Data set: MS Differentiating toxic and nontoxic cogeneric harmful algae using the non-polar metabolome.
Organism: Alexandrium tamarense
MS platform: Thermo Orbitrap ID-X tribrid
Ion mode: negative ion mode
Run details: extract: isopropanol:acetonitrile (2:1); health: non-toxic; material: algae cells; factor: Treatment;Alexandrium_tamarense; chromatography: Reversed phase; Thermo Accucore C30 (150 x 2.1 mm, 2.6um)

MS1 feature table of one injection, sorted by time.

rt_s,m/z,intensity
416,892.376,9.6e4
417,983.539,6.8e5
417,953.529,6.0e5
417,969.524,2.4e5
417,1222.909,2.0e5
417,159.975,1.7e5
417,1304.861,1.5e5
417,1075.714,1.2e5
417,226.995,1.1e5
417,1073.836,4.4e5
417,1123.697,1.0e5
418,1009.749,1.5e5
418,248.961,1.7e5
419,1751.061,1.2e5
420,1089.831,2.0e5
420,1262.941,1.2e5
420,1135.768,1.2e5
420,1003.746,1.1e5
420,767.599,2.5e5
421,1134.794,2.6e5
421,768.446,2.6e5
421,1087.852,2.5e5
421,1766.444,2.4e5
421,1040.791,2.4e5
421,1036.783,1.7e5
421,1559.883,1.6e5
421,944.736,1.4e5
421,1765.442,1.3e5
421,1315.865,1.2e5
422,1121.750,5.3e5
422,748.403,3.8e5
422,945.683,2.8e5
422,665.620,1.8e5
423,1185.784,4.9e5
423,1189.737,9.8e4
423,1147.765,4.0e5
424,1105.793,2.0e5
424,1696.152,1.8e5
425,1273.812,4.2e5
425,1231.840,2.5e5
